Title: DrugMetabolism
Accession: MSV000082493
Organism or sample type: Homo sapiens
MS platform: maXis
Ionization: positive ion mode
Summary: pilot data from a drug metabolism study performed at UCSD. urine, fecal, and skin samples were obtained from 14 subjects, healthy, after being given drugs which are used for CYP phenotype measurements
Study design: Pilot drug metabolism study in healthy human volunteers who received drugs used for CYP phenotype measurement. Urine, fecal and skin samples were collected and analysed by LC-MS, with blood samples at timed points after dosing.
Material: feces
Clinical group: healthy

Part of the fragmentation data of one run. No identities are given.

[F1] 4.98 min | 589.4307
mass/charge:
387.2616 459.3288 507.2029 532.3980 568.4097 570.4294 582.9012 587.2767 587.3867 589.4286
RA:
17 14 14 15 13 13 15 14 17 1000

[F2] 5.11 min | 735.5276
mass/charge:
115.0780 163.0202 339.2560 393.1950 418.3054 446.2698 644.9609 718.5107 719.0471 735.5228
RA:
64 82 71 66 61 64 64 71 74 1000

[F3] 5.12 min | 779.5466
mass/charge:
179.1040 270.0654 337.1061 413.3835 416.8024 495.4579 528.3661 775.5278 776.5936 779.5504
RA:
77 73 147 80 77 83 77 89 102 1000

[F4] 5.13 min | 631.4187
mass/charge:
127.0707 277.2133 405.2930 412.0865 466.2440 555.6788 628.4019 629.4064 629.5098 631.4230
RA:
105 209 136 123 100 109 232 227 146 1000

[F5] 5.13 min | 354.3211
mass/charge:
76.9992 97.0975 111.1155 113.0784 177.1258 304.9316 331.3044 332.3065 342.1879 343.1923
RA:
508 325 317 250 225 283 1000 450 242 283

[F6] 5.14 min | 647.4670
mass/charge:
121.0611 134.1012 287.0493 337.1091 338.1044 443.2762 595.2800 632.8763 645.4036 647.4740
RA:
52 56 54 420 128 58 60 60 100 1000

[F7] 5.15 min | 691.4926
mass/charge:
279.2341 313.0419 320.1626 497.5675 510.4380 557.2310 600.9124 606.9705 689.4395 691.4946
RA:
78 72 69 107 75 78 75 75 72 1000

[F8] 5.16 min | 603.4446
mass/charge:
333.0123 337.1065 351.2043 365.1288 541.0784 579.2430 586.4400 601.3795 601.4260 603.4459
RA:
54 45 51 45 54 41 66 77 98 1000

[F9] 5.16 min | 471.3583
mass/charge:
229.1489 261.1497 295.2318 297.1009 383.3368 452.3760 453.3384 468.4056 469.3282 471.3639
RA:
95 90 71 92 119 71 268 85 75 1000

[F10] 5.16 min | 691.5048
mass/charge:
254.1459 337.1108 365.1443 395.3821 510.1525 688.4341 688.4810 689.4255 689.5689 691.5004
RA:
92 120 67 75 70 84 106 73 78 1000

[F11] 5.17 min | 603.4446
mass/charge:
189.1062 251.9313 258.8181 357.2877 508.8364 582.9907 583.4222 601.3780 601.4194 603.4497
RA:
50 50 46 54 50 93 48 50 95 1000

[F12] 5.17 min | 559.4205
mass/charge:
191.1826 203.0479 334.9938 337.1191 424.3205 456.8182 556.3429 557.4229 557.4794 559.4211
RA:
73 40 40 54 51 43 51 46 41 1000

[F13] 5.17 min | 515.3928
mass/charge:
80.9429 207.2168 331.2856 390.8517 404.2358 512.8734 512.9827 513.3096 513.3729 515.3901
RA:
57 59 61 61 61 156 91 59 132 1000

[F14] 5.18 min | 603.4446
mass/charge:
177.1058 337.1053 365.1396 462.3489 510.3488 556.1619 565.0450 601.4259 601.4991 603.4454
RA:
47 72 60 40 40 39 40 58 63 1000

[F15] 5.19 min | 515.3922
mass/charge:
202.1244 263.0387 347.2296 352.9781 378.8206 413.0005 473.3123 512.2831 513.3636 515.3905
RA:
63 65 63 51 51 63 65 56 121 1000

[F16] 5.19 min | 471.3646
mass/charge:
175.0904 212.1292 229.1321 285.2442 351.1911 391.3197 452.3238 453.3429 469.3199 471.3647
RA:
59 61 79 61 59 61 127 70 156 1000

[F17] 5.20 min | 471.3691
mass/charge:
193.1899 281.2301 423.2791 437.3585 453.3430 454.3473 455.3622 469.2354 469.3331 471.3647
RA:
40 38 48 48 40 48 57 50 117 1000

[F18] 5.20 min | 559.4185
mass/charge:
80.9403 125.1442 279.1638 281.1021 478.1804 523.3401 555.2738 556.6122 557.4083 559.4171
RA:
72 91 69 80 125 117 109 69 72 1000

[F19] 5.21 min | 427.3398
mass/charge:
173.1298 215.1772 240.9691 243.9814 244.2181 255.1818 297.2208 425.3168 425.3532 427.3387
RA:
55 53 51 75 61 49 63 51 63 1000

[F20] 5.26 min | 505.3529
mass/charge:
177.1122 206.9846 210.1165 219.1415 262.9702 370.8506 373.2864 485.1422 502.3360 505.3493
RA:
61 58 56 53 117 53 76 51 86 1000

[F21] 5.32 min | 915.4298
mass/charge:
186.1233 601.3110 601.8676 602.3105 602.3576 603.3211 604.3196 797.3982 874.4604 880.0302
RA:
55 1000 54 391 44 138 73 71 48 44

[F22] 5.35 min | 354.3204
mass/charge:
95.0078 131.0844 133.0765 296.2915 313.0186 313.2946 314.2855 331.2989 332.2961 354.3163
RA:
89 239 86 92 92 302 92 1000 252 688

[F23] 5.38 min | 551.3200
mass/charge:
149.1319 207.1008 207.1452 291.0716 308.3672 338.1077 548.3687 549.3051 549.3737 551.3217
RA:
52 49 60 46 46 62 54 80 57 1000

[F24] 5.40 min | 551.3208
mass/charge:
221.0796 277.0963 293.3102 337.0991 465.2317 532.2896 548.0450 548.4918 549.3112 551.3181
RA:
41 39 41 115 44 56 41 82 77 1000

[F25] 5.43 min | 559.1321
mass/charge:
225.0613 227.0469 282.0493 357.0725 372.1432 373.0976 432.3624 456.0205 557.3871 559.1307
RA:
42 25 28 33 27 105 25 33 38 1000

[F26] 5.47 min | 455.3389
mass/charge:
205.1936 217.1874 219.1771 247.1774 295.2255 421.2956 437.3269 438.3536 453.3315 455.3375
RA:
108 88 101 145 155 84 239 104 138 1000

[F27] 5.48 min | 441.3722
mass/charge:
133.1007 187.1464 219.1690 235.1663 277.2100 327.2611 405.3507 423.3683 424.3648 441.3771
RA:
169 163 179 505 196 193 548 1000 236 598

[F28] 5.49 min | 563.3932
mass/charge:
165.0844 207.1340 251.1290 265.2606 266.1666 267.1571 298.1371 560.4258 561.3890 563.3943
RA:
290 1000 290 121 119 97 169 90 88 340

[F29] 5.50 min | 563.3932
mass/charge:
207.1330 249.1526 251.1268 267.1581 298.1368 299.3127 337.1079 379.2892 561.3765 563.3915
RA:
1000 146 180 162 387 194 178 194 154 520

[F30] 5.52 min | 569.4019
mass/charge:
310.3130 316.2045 328.3434 394.0174 403.7242 557.3030 567.3049 567.3735 567.5696 569.4019
RA:
160 99 163 102 109 102 126 173 119 1000

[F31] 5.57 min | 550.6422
mass/charge:
133.0807 225.1417 354.0905 410.3545 411.2962 497.0221 503.3597 510.9916 527.9045 547.3824
RA:
590 590 1000 795 641 667 667 590 590 590

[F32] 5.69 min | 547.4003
mass/charge:
151.1169 221.1109 232.1708 235.1312 377.3065 389.2668 393.2663 411.3595 545.4246 547.4024
RA:
582 636 527 655 618 545 854 1000 709 891

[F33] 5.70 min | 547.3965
mass/charge:
193.0856 200.8866 207.0986 282.1399 308.1874 390.0690 411.3479 412.3849 508.9590 524.4080
RA:
375 420 568 1000 307 318 466 330 318 602

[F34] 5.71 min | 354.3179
mass/charge:
75.0204 76.9992 117.0644 131.0838 313.2945 331.3033 332.3075 333.3053 349.3209 354.3190
RA:
181 145 110 184 222 1000 365 110 118 570

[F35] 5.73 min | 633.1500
mass/charge:
223.0598 299.0689 355.0667 357.0683 371.1082 372.1032 373.0976 375.0995 447.1156 633.1501
RA:
64 56 56 49 37 62 72 32 37 1000

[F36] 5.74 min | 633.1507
mass/charge:
225.0441 355.0681 356.0685 357.0701 361.0247 371.1013 373.1042 374.1147 631.4192 633.1507
RA:
29 36 31 70 21 41 52 18 26 1000

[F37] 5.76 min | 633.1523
mass/charge:
153.0865 226.0612 352.2183 356.0674 372.1151 373.1010 374.0971 417.2947 447.1143 633.1512
RA:
76 67 76 67 105 179 219 107 82 1000

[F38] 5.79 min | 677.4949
mass/charge:
117.0897 162.9046 175.1279 195.1508 204.1512 233.1646 337.1019 365.1366 366.1358 675.4805
RA:
154 92 89 138 95 81 386 1000 130 232

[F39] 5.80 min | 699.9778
mass/charge:
299.1443 337.1056 357.0583 389.2521 544.4552 556.3831 626.7763 697.4518 698.4771 699.9794
RA:
83 102 86 86 102 115 105 121 102 1000

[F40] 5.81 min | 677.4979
mass/charge:
79.0606 117.0860 137.0995 166.1248 175.1324 337.1069 359.1711 365.1371 366.1429 410.1826
RA:
80 142 126 118 146 250 76 1000 136 92

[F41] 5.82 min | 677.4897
mass/charge:
87.0399 117.0868 175.1329 233.1773 337.1031 357.2357 365.1385 366.1382 367.0240 674.4302
RA:
110 248 116 110 531 119 1000 140 128 113

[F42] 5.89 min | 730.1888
mass/charge:
99.0774 108.0840 195.1480 233.1665 337.1043 338.1071 485.3183 543.3923 727.5335 728.4927
RA:
147 226 216 121 1000 334 161 105 171 484

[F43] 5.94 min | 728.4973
mass/charge:
108.0806 117.0847 137.1011 157.1023 166.1288 191.1284 253.8434 312.8243 337.1068 728.4961
RA:
146 197 101 229 103 88 180 88 201 1000

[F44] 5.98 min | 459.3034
mass/charge:
115.9548 236.0547 274.9187 291.1149 292.1223 297.1374 347.1766 348.1815 403.2449 404.2484
RA:
89 109 79 277 96 84 1000 365 360 109

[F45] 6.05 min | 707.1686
mass/charge:
223.0612 355.0735 365.1361 366.1342 371.1032 373.1014 446.1328 447.1375 521.1319 707.1675
RA:
177 175 111 111 130 186 92 97 94 1000

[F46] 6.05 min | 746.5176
mass/charge:
89.0486 108.0835 175.1315 186.1230 337.1124 447.2862 505.3314 506.3324 744.4592 744.8383
RA:
250 263 474 622 372 340 256 301 256 1000

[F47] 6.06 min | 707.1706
mass/charge:
355.0686 356.0762 359.0328 361.0179 371.0998 372.1017 373.1031 446.1208 447.1187 707.1688
RA:
45 36 35 44 40 56 74 35 56 1000

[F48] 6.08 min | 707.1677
mass/charge:
355.0622 356.0710 357.0652 359.0730 361.0276 371.1045 372.1024 431.0877 446.1183 707.1663
RA:
82 83 103 55 71 72 91 73 73 1000

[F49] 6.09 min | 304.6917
mass/charge:
105.0278 117.9532 139.9837 140.9850 154.9983 171.9763 260.1862 280.8988 289.0816 303.1645
RA:
354 406 1000 302 385 886 281 469 312 333

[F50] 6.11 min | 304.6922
mass/charge:
109.0987 113.0564 171.9759 183.1242 252.9067 270.9166 279.2022 281.9070 294.1821 303.1504
RA:
234 182 1000 201 182 221 201 188 507 299

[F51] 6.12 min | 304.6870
mass/charge:
139.9768 141.9811 173.9732 256.8897 262.8893 280.9038 293.1779 294.6819 295.6888 303.1300
RA:
446 470 880 337 337 446 1000 362 374 747

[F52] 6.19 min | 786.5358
mass/charge:
108.0817 156.0894 195.8031 273.1818 337.2389 400.2966 733.2661 783.6157 784.5460 786.5432
RA:
63 67 83 63 71 58 83 73 119 1000

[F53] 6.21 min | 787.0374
mass/charge:
137.1032 186.1254 302.2137 365.2254 489.0198 621.9480 757.0745 785.0534 785.5183 787.0430
RA:
75 110 82 94 87 96 75 80 181 1000

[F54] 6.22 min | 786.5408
mass/charge:
125.0545 173.0720 215.1451 337.1084 369.7653 390.2836 442.3014 783.5408 784.5641 786.5375
RA:
111 162 152 169 105 122 108 213 122 1000

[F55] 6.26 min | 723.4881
mass/charge:
495.2662 496.2637 551.3265 552.3335 607.3915 663.4557 664.4601 665.4683 685.4370 686.4260
RA:
433 153 321 206 651 1000 417 319 278 133

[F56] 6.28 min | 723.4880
mass/charge:
175.1308 439.2066 495.2639 496.2705 551.3284 607.3903 608.3909 663.4557 664.4582 685.4344
RA:
92 119 162 121 262 485 157 1000 476 290

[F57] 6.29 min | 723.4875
mass/charge:
439.2021 495.2698 551.3312 552.3273 607.3903 608.3928 663.4556 664.4561 665.4661 685.4306
RA:
99 207 257 113 387 180 1000 418 109 232

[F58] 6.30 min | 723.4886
mass/charge:
439.2033 495.2674 551.3304 552.3331 607.3920 608.3990 663.4533 664.4581 665.4583 685.4343
RA:
75 179 213 103 339 111 1000 406 104 292

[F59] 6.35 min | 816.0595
mass/charge:
87.0400 152.0793 206.1394 337.0959 390.2492 429.0927 663.4541 812.0710 814.5552 816.0624
RA:
239 266 174 440 234 266 190 234 380 1000

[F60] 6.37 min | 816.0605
mass/charge:
353.2325 473.1767 503.1040 552.3967 581.4203 700.4758 707.9940 813.5934 814.5524 816.0608
RA:
78 97 95 75 87 87 80 134 274 1000
